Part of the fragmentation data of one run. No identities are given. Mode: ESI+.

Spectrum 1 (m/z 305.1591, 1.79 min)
#peak_mz|Relative
50.9412|27
55.0550|35
66.9560|25
70.0658|31
70.0840|28
83.0496|24
86.0967|44
90.9768|60
101.0601|67
104.0656|31
111.1173|34
112.9905|26
119.0826|31
145.0770|32
152.9145|37
188.0712|62
195.1496|32
206.0822|52
252.1313|33
273.0965|29
305.1583|999

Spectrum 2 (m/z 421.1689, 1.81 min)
#peak_mz|Relative
57.0821|66
63.0607|55
81.0337|69
82.9941|64
84.0811|106
88.8687|71
129.1023|71
233.1511|75
242.9716|68
258.7946|83
272.0531|71
307.3217|76
317.7995|74
337.9733|76
382.0811|75
421.1694|999

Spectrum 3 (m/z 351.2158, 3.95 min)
#peak_mz|Relative
67.0547|34
90.0374|36
91.8885|75
94.0108|40
95.0859|87
95.1072|35
145.1010|39
160.9122|36
166.0866|58
179.9986|36
180.1026|120
183.1462|39
185.1325|37
228.1060|44
245.1527|44
267.9526|37
274.2848|39
279.9215|39
293.2727|45
305.1873|57
312.6836|44
351.2151|999

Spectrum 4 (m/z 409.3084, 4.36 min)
#peak_mz|Relative
66.8837|52
81.0704|101
83.0495|67
91.8877|95
95.0606|123
95.0858|115
107.0859|79
111.0446|65
113.0714|184
123.1171|86
142.0273|104
237.2650|65
242.7890|63
249.1848|61
257.0832|64
257.2274|82
265.8472|63
270.0494|55
355.2653|76
356.2674|76
357.2798|76
409.3072|999

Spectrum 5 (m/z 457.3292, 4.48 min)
#peak_mz|Relative
81.0343|55
81.0704|84
91.8881|79
93.0702|78
95.0859|119
107.0859|72
109.1017|110
121.1017|77
133.1018|92
145.1019|65
147.1175|67
149.0969|121
159.1178|58
161.1335|60
165.0918|70
177.1294|54
180.1028|73
185.1335|65
189.1281|72
285.1873|60
315.9318|55
457.3303|999

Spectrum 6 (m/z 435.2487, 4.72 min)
#peak_mz|Relative
74.0013|17
81.0702|23
91.8886|26
93.0702|20
109.1015|47
119.0860|24
133.1018|25
135.1173|25
138.0160|18
145.1019|31
149.0968|20
150.8394|16
186.9125|24
193.8685|20
215.1796|33
228.9023|19
254.9004|29
309.2589|19
317.9037|19
369.3118|19
369.8946|19
435.2491|999

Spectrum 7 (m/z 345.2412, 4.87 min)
#peak_mz|Relative
63.9261|56
64.9780|106
81.0703|84
95.0857|66
107.0858|80
113.1213|69
121.1645|59
185.8829|65
213.7717|67
225.2240|66
245.0926|63
345.2411|999

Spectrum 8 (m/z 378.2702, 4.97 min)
#peak_mz|Relative
317.2458|60
318.2484|31
359.2564|10
378.2704|999

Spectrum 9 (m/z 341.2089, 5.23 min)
#peak_mz|Relative
66.9453|34
74.0968|36
91.8889|75
95.0856|37
115.8703|35
120.0810|33
124.1247|35
137.1119|38
171.8630|34
314.0398|44
341.2086|999

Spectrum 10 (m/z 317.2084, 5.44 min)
#peak_mz|Relative
57.0340|32
60.0450|84
67.0547|81
70.0657|45
77.0456|32
79.0547|41
81.0702|70
83.0859|47
86.0969|35
95.0858|81
103.0637|36
109.1015|44
131.0861|44
132.9653|39
138.9100|34
181.0708|35
234.7791|37
250.0690|41
279.3171|39
298.3112|70
299.3144|50
317.2078|999

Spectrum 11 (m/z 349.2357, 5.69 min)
#peak_mz|Relative
57.0704|62
71.0860|74
81.0703|115
89.0600|63
95.0856|97
109.1014|71
132.9501|58
135.1175|88
137.0612|71
150.0402|64
209.8772|62
279.9880|52
308.2263|70
332.2950|102
349.2359|999

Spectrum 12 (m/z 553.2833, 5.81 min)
#peak_mz|Relative
75.0078|33
81.0701|40
83.0418|36
91.8868|105
91.8894|50
132.9246|39
164.0339|40
194.8422|48
308.9304|43
326.2198|38
352.2317|40
380.4602|42
390.1530|47
391.4420|43
396.2228|39
409.2406|53
419.2517|62
453.2656|58
509.2574|75
525.2886|38
531.6970|48
553.2833|999

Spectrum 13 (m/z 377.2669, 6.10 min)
#peak_mz|Relative
72.0812|156
95.0859|112
149.0600|96
172.1764|67
217.8349|70
247.8980|71
326.8658|70
337.2721|210
357.0964|88
377.2674|999

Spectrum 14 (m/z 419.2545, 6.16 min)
#peak_mz|Relative
57.0705|52
63.8944|53
69.0705|50
80.0407|56
80.9482|129
83.9824|50
85.1014|59
90.9769|168
104.8570|50
107.1049|60
111.9941|51
136.0767|121
163.1924|60
165.0553|60
165.0916|60
166.0886|57
175.1501|57
182.0822|85
199.0420|59
375.9533|56
419.2543|999

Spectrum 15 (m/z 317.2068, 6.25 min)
#peak_mz|Relative
53.9328|34
57.0705|62
69.0703|83
81.0703|60
83.0858|59
97.1016|60
107.0861|91
109.1017|76
141.1281|46
152.0486|45
206.0930|43
224.8245|45
282.7970|44
299.2581|55
317.2071|999

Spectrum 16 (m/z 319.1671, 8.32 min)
#peak_mz|Relative
59.9732|11
61.9649|10
64.9779|106
90.9769|81
91.0541|12
169.0736|11
184.8897|120
250.9164|16
252.8770|16
278.1414|22
319.1673|999

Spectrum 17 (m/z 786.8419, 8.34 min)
#peak_mz|Relative
58.9228|32
61.9704|37
64.9779|483
90.9769|117
91.8873|55
106.9656|44
125.8503|34
158.9642|58
174.9535|999
178.0090|33
200.9531|406
226.9519|148
242.9410|136
250.9022|47
253.7375|33
258.2440|35
310.9285|449
336.9273|46
346.0316|39
378.9168|225
390.3443|38
719.3889|45

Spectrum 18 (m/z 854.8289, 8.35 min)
#peak_mz|Relative
64.9779|443
81.0565|53
90.9769|138
111.0260|48
123.9787|48
158.9645|119
174.9536|999
200.9532|510
242.0294|56
242.9410|173
299.8822|69
309.9255|50
310.1694|52
310.9283|486
357.1317|52
361.2614|59
378.9167|226
437.2947|70
653.4476|60

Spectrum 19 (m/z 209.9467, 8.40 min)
#peak_mz|Relative
50.9184|33
53.0212|29
62.9607|31
64.0163|546
64.9779|999
67.9587|31
84.9602|129
90.9771|157
109.0769|35
117.9599|226
119.9577|57
128.0199|59
146.0303|273
151.0397|104
164.0412|54
192.1031|101

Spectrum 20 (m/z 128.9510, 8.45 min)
#peak_mz|Relative
77.0015|29
77.9991|511
84.0447|59
84.0811|29
86.0067|70
87.0043|999
88.9528|24
96.0095|46
111.9687|52
112.9671|44
113.9641|778

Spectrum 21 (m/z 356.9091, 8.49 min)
#peak_mz|Relative
64.9780|65
90.9769|999
168.9197|131
188.1031|47
201.1485|47
220.9353|548
220.9452|89
229.8858|51
288.9228|163
344.7742|50

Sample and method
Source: Homo sapiens
Acquired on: Q Exactive
Material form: aqueous
Extract: methanol-water (1:1)
Method: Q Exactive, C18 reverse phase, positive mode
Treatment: vegan diet
Material: feces
Data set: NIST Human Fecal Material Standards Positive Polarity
